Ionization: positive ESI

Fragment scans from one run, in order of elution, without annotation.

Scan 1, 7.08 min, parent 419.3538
mass/charge: 123.0433,137.0597,138.0635,149.0952,163.0745,173.1349,177.0920,178.0929,191.1069,255.2083
RelativeIntensity: 14,100,6,6,16,5,67,9,28,6

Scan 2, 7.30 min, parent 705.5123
mass/charge: 184.0737,185.0752,209.0635,277.2184,703.3917,703.4888,705.5084
RelativeIntensity: 9,4,4,5,5,8,100

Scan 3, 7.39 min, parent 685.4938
mass/charge: 177.1668,180.1022,187.1490,227.1173,355.2575,441.3747,491.3146,682.5358,683.4780,685.4946
RelativeIntensity: 6,5,9,10,6,5,6,7,11,100

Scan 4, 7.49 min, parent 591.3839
mass/charge: 206.0632,207.0682,307.0765,310.3115,470.3459,471.3486,498.3405,573.3716,589.4550,591.3859
RelativeIntensity: 81,11,36,14,100,54,9,28,13,32

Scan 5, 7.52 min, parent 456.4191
mass/charge: 85.0281,98.9837,123.0417,123.0816,155.0099,197.0738,389.3653,453.3862,454.3982,456.4179
RelativeIntensity: 3,4,3,3,12,2,2,7,3,100

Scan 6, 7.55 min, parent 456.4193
mass/charge: 80.9486,85.0297,135.1160,137.0043,155.0105,298.2549,453.3135,453.3856,454.3203,456.4211
RelativeIntensity: 3,6,4,3,12,3,3,3,3,100

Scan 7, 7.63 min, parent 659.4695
mass/charge: 136.0620,495.2593,522.4913,523.5035,551.3261,607.3915,620.4378,621.4482,657.4402,659.4698
RelativeIntensity: 2,4,5,2,3,3,3,3,2,100

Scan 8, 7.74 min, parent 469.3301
mass/charge: 95.0859,187.0361,188.0405,205.0473,223.0954,451.3196,452.3247,466.3976,467.3928,469.3283
RelativeIntensity: 7,100,10,6,6,7,6,6,6,38

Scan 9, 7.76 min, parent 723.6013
mass/charge: 495.2658,551.3159,663.4556,685.4359,686.4426,687.4427,720.5314,721.3766,721.5029,723.5999
RelativeIntensity: 3,3,3,64,20,5,2,19,3,100

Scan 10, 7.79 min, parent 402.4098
mass/charge: 95.0881,109.1005,121.1010,123.1160,135.1176,137.1337,149.1351,163.1490,371.3662,402.4100
RelativeIntensity: 7,10,8,9,12,9,13,12,10,100

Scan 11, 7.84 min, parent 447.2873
mass/charge: 145.0993,149.0977,165.0912,167.0696,187.0367,188.0391,191.1062,445.3733,445.4276,447.2868
RelativeIntensity: 4,4,10,8,100,9,4,5,4,11

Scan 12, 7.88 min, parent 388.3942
mass/charge: 91.0552,92.0553,107.0856,149.0231,208.0504,296.3323,297.3332,298.3354,386.3735,388.3938
RelativeIntensity: 39,4,3,3,2,65,11,3,3,100

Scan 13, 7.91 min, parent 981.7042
mass/charge: 546.4370,547.4421,564.4390,565.4423,595.3451,596.3527,671.5170,689.5256,690.5281,691.5298
RelativeIntensity: 9,5,63,23,16,9,6,100,52,10

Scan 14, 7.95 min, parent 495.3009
mass/charge: 242.8461,493.2128,495.2990
RelativeIntensity: 5,4,100

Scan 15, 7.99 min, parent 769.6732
mass/charge: 164.9850,179.0005,180.0013,180.9807,194.9952,197.0122,210.9896,213.0067,229.0007,769.6747
RelativeIntensity: 17,25,9,10,28,17,11,10,19,100

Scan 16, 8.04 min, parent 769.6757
mass/charge: 179.0011,180.0030,194.9969,197.0115,213.0067,229.0013,249.0799,435.2776,767.5372,769.6745
RelativeIntensity: 27,8,18,21,12,16,8,8,8,100

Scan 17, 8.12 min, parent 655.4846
mass/charge: 109.1025,161.1329,175.1456,189.1625,217.1917,227.1194,357.2759,525.2903,619.4356,655.4810
RelativeIntensity: 8,10,9,10,11,11,13,8,8,100

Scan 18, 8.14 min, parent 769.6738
mass/charge: 179.0012,180.9819,194.9946,197.0089,210.9922,213.0054,229.0014,435.2747,767.5220,769.6732
RelativeIntensity: 33,9,24,18,7,19,20,9,7,100

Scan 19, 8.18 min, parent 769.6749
mass/charge: 164.9858,179.0007,194.9954,197.0123,210.9898,213.0053,229.0012,435.2812,767.5347,769.6746
RelativeIntensity: 9,21,21,13,8,15,20,12,8,100

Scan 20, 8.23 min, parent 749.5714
mass/charge: 245.1536,309.2582,310.2626,337.2528,355.2632,356.2669,357.2762,359.2956,373.2750,374.2776
RelativeIntensity: 6,23,10,17,100,29,6,6,34,7

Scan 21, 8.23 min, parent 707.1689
mass/charge: 223.0624,287.0059,299.0596,355.0707,356.0685,357.0670,360.0289,361.0303,431.0887,707.1685
RelativeIntensity: 3,2,3,4,3,6,2,3,2,100

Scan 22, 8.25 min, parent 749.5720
mass/charge: 245.1551,309.2580,310.2610,337.2533,355.2636,356.2671,357.2733,359.2952,373.2735,374.2770
RelativeIntensity: 6,30,8,21,100,27,5,4,28,7

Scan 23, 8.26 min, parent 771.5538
mass/charge: 179.0025,194.9967,197.0118,213.0059,229.0046,395.2547,396.2592,435.2773,769.6725,771.5530
RelativeIntensity: 7,4,5,3,4,16,5,3,23,100

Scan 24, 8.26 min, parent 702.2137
mass/charge: 223.0643,281.0527,285.0095,299.0621,355.0700,356.0692,357.0670,359.0310,371.1016,429.0904
RelativeIntensity: 31,22,22,35,100,26,20,25,20,21

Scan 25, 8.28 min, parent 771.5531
mass/charge: 179.0010,180.9808,194.9971,197.0112,213.0061,229.0018,395.2583,435.2820,769.6734,771.5529
RelativeIntensity: 28,12,24,16,16,15,15,17,100,89

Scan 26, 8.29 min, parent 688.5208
mass/charge: 160.0433,179.0377,196.0637,264.2672,475.4527,566.4565,580.4987,594.4547,685.4359,686.4392
RelativeIntensity: 38,100,43,39,34,25,34,38,69,71

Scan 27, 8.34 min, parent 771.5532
mass/charge: 179.0002,194.9960,197.0119,213.0069,229.0022,413.2633,414.2686,769.5342,769.6727,771.5535
RelativeIntensity: 7,4,6,6,6,11,4,4,33,100

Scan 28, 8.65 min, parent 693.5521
mass/charge: 321.2432,326.3080,414.3001,550.5192,551.5233,552.5365,553.5393,554.5466,691.3658,691.5319
RelativeIntensity: 22,11,7,42,23,100,37,5,41,6

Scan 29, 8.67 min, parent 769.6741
mass/charge: 164.9844,179.0014,194.9969,197.0117,198.9914,213.0066,229.0017,357.2764,435.2813,769.6746
RelativeIntensity: 11,32,24,14,12,21,21,10,10,100

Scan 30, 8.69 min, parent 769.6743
mass/charge: 164.9866,179.0015,180.9802,194.9957,197.0131,210.9921,213.0066,229.0017,435.2799,769.6747
RelativeIntensity: 11,32,11,28,17,10,20,19,11,100

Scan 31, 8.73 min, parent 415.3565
mass/charge: 109.1033,151.0749,152.0804,153.0542,163.0732,177.0900,191.1071,205.1223,413.3221,413.3865
RelativeIntensity: 7,100,17,26,7,19,26,13,7,63

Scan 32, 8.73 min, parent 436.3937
mass/charge: 173.0211,176.0731,273.1817,434.3819,436.3930
RelativeIntensity: 36,4,2,4,100

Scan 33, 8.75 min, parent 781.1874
mass/charge: 223.0646,281.0537,299.0634,355.0716,356.0710,357.0695,361.0260,371.0975,779.4179,781.1876
RelativeIntensity: 5,3,4,12,9,10,3,4,7,100

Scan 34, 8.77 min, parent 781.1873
mass/charge: 223.0635,285.0098,299.0623,355.0695,356.0728,357.0700,358.0679,359.0298,779.4175,781.1883
RelativeIntensity: 4,4,5,10,9,10,5,5,12,100

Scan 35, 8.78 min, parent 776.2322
mass/charge: 223.0633,281.0506,285.0093,299.0625,341.0195,355.0696,356.0707,359.0306,371.1010,429.0899
RelativeIntensity: 32,26,21,38,22,100,31,31,25,25

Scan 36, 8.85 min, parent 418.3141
mass/charge: 151.0764,152.0766,153.0551,173.0957,177.0892,318.1858,321.1439,402.2818,416.2760,418.3145
RelativeIntensity: 6,1,3,1,2,1,3,1,1,100

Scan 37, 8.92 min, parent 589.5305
mass/charge: 280.2642,281.2663,294.2791,329.2939,347.3061,361.3232,558.0184,571.5186,572.5245,573.5255
RelativeIntensity: 26,10,13,13,12,15,8,100,46,7

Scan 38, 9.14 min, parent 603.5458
mass/charge: 179.0016,294.2798,295.2822,343.3116,344.3006,361.3221,585.5356,586.5370,587.5437,601.4856
RelativeIntensity: 14,55,14,21,9,20,100,47,11,16

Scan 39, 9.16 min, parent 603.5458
mass/charge: 164.9859,179.0009,194.9976,294.2792,295.2817,343.3129,361.3211,585.5361,586.5394,601.4894
RelativeIntensity: 14,29,13,57,16,14,28,100,44,31

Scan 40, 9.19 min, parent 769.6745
mass/charge: 164.9837,179.0020,180.9835,194.9978,195.9976,197.0123,210.9914,213.0073,229.0022,769.6722
RelativeIntensity: 9,32,8,24,9,18,11,18,19,100

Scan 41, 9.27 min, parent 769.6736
mass/charge: 164.9851,179.0016,180.9803,194.9961,197.0104,210.9896,213.0055,229.0016,435.2742,769.6745
RelativeIntensity: 9,22,12,24,12,8,14,15,8,100

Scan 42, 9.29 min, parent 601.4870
mass/charge: 179.0016,194.9964,197.0105,213.0068,229.0016,280.2642,321.2416,585.5347,586.5363,601.4849
RelativeIntensity: 54,33,23,21,25,40,31,100,35,71

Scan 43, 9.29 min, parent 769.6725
mass/charge: 164.9858,179.0005,180.9813,194.9976,197.0123,210.9923,213.0081,214.9852,229.0045,769.6736
RelativeIntensity: 12,27,20,23,21,10,14,8,13,100

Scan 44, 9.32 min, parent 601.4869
mass/charge: 179.0013,194.9952,197.0133,213.0066,229.0024,267.0906,280.2633,357.2793,585.5367,601.4868
RelativeIntensity: 78,51,39,42,32,29,32,39,41,100

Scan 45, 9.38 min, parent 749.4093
mass/charge: 295.1467,339.1869,395.2545,416.3143,417.3197,629.4545,746.4906,747.5479,749.4094
RelativeIntensity: 3,4,6,8,3,4,4,5,100

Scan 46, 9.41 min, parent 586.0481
mass/charge: 252.2679,413.9797,454.3679,455.9867,475.9973,524.4996,558.0178,559.0197,566.5198,586.0482
RelativeIntensity: 7,9,11,8,12,13,100,11,11,54

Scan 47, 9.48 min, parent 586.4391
mass/charge: 362.1880,418.2502,419.2527,474.3130,475.3176,476.3214,530.3744,531.3796,558.0172,586.4402
RelativeIntensity: 11,36,9,100,28,6,41,17,18,15

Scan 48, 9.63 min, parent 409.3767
mass/charge: 95.0865,172.0997,173.1070,174.1142,186.1139,187.1234,188.1261,199.1232,213.1393,394.3355
RelativeIntensity: 7,7,41,9,9,100,16,9,12,16

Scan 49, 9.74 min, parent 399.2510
mass/charge: 187.1237,188.1261,382.3355,397.3581
RelativeIntensity: 56,6,7,100

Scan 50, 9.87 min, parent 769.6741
mass/charge: 179.0006,194.9953,198.9918,210.9882,213.0095,229.0020,267.0921,281.1053,435.2763,769.6741
RelativeIntensity: 20,17,6,8,7,13,8,6,7,100

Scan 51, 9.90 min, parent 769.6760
mass/charge: 164.9856,179.0016,180.9838,194.9966,197.0136,213.0077,229.0022,281.1072,435.2770,769.6745
RelativeIntensity: 9,35,9,24,21,11,12,8,9,100

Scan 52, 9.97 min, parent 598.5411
mass/charge: 178.9998,194.9959,197.0126,213.0050,266.2858,272.2582,284.2964,538.5220,539.5217,580.5307
RelativeIntensity: 42,33,25,20,57,20,47,100,27,21

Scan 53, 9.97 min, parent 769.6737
mass/charge: 164.9862,179.0007,180.9798,194.9955,197.0138,210.9926,213.0070,229.0035,435.2751,769.6729
RelativeIntensity: 11,19,9,14,17,7,12,11,9,100
